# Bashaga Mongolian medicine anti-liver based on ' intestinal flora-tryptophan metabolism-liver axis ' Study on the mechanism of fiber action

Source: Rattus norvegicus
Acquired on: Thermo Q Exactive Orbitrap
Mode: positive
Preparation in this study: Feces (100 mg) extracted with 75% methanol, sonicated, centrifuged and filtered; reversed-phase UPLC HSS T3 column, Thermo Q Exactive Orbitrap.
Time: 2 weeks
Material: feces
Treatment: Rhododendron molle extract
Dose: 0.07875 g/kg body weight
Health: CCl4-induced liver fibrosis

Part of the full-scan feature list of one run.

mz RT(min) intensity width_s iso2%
172.9565 0.07 7.0e5 67 -
411.3619 0.36 2.9e5 11 -
142.9669 0.50 1.2e6 69 -
155.9747 0.50 1.2e6 69 -
141.9530 0.50 4.3e5 26 -
427.3569 0.76 5.3e5 9 -
283.2630 0.76 4.0e5 11 -
409.3465 0.76 2.2e5 9 -
265.2525 0.76 2.2e5 9 -
357.2787 0.76 2.1e5 26 -
130.0081 0.83 1.4e6 15 -
141.9541 0.83 3.0e5 30 -
143.9591 0.90 1.5e6 19 -
183.9889 0.90 3.9e5 19 -
130.0082 1.08 1.3e6 13 -
141.9530 1.08 4.1e5 41 -
146.1653 1.12 1.1e6 11 -
168.0256 1.12 3.3e5 13 -
271.9166 1.12 3.1e5 17 -
146.9966 1.12 2.3e5 17 -
221.9308 1.15 1.5e6 15 -
244.9469 1.15 1.1e6 13 -
192.9775 1.15 9.9e5 15 -
145.0095 1.15 9.1e5 8 -
215.9934 1.15 8.6e5 15 -
204.9283 1.15 6.5e5 13 -
110.0047 1.15 6.5e5 8 -
128.0278 1.15 5.1e5 11 -
317.9006 1.15 4.8e5 11 -
110.0141 1.15 3.4e5 11 -
271.9543 1.15 3.3e5 11 -
102.9707 1.19 2.5e6 8 -
147.0307 1.19 2.4e6 8 47
268.9478 1.19 2.2e6 8 -
288.9554 1.19 2.0e6 8 -
156.0142 1.19 2.0e6 8 -
257.9772 1.19 2.0e6 8 -
287.9592 1.19 1.9e6 8 -
142.0350 1.19 1.9e6 8 -
318.9084 1.19 1.8e6 11 25
239.9666 1.19 1.8e6 8 -
141.0509 1.19 1.7e6 8 -
402.9363 1.19 1.7e6 8 -
248.9006 1.19 1.6e6 17 -
222.9787 1.19 1.6e6 8 -
258.9897 1.19 1.6e6 11 -
114.9879 1.19 1.6e6 8 -
123.0142 1.19 1.5e6 8 -
401.9399 1.19 1.5e6 8 -
304.9690 1.19 1.5e6 8 -
240.9530 1.19 1.4e6 8 -
263.0099 1.19 1.3e6 8 -
230.8900 1.19 1.3e6 11 -
235.9738 1.19 1.3e6 11 -
270.9454 1.19 1.3e6 8 -
147.0252 1.19 1.2e6 11 -
261.0055 1.19 1.1e6 8 -
124.0414 1.19 1.0e6 8 -
272.9030 1.19 1.0e6 17 -
191.9895 1.19 9.8e5 8 -
416.9167 1.19 9.8e5 6 -
300.8975 1.19 9.6e5 11 -
372.9441 1.19 9.5e5 8 -
245.9947 1.19 9.4e5 8 -
403.9373 1.19 9.1e5 8 -
230.9277 1.19 9.1e5 13 -
214.9122 1.19 8.8e5 11 -
275.9470 1.19 8.0e5 8 -
386.8837 1.19 8.0e5 8 -
269.9485 1.19 7.7e5 8 -
258.9634 1.19 7.6e5 8 -
162.9939 1.19 7.6e5 8 -
382.9279 1.19 7.5e5 8 -
468.9135 1.19 7.3e5 6 -
253.9436 1.19 7.1e5 8 -
242.9507 1.19 6.9e5 8 -
192.9865 1.19 6.8e5 8 -
302.9361 1.19 6.7e5 8 -
249.9257 1.19 6.5e5 15 -
305.9697 1.19 6.5e5 8 -
330.9311 1.19 6.3e5 8 -
385.8755 1.19 6.3e5 8 -
174.0249 1.19 6.2e5 11 -
204.9682 1.19 6.2e5 8 -
227.9443 1.19 6.0e5 15 -
246.9786 1.19 5.8e5 8 -
332.9638 1.19 5.8e5 8 -
214.9177 1.19 5.8e5 8 -
284.9256 1.19 5.5e5 6 -
348.9414 1.19 5.3e5 8 -
290.9134 1.19 5.2e5 11 -
272.9420 1.19 5.0e5 11 -
296.9655 1.19 4.7e5 11 -
260.0102 1.19 4.6e5 8 -
222.9387 1.19 4.6e5 11 -
251.9513 1.19 4.5e5 11 -
208.9550 1.19 4.5e5 13 -
214.0046 1.19 4.5e5 8 -
263.9330 1.19 4.4e5 8 -
133.0167 1.19 4.3e5 8 -
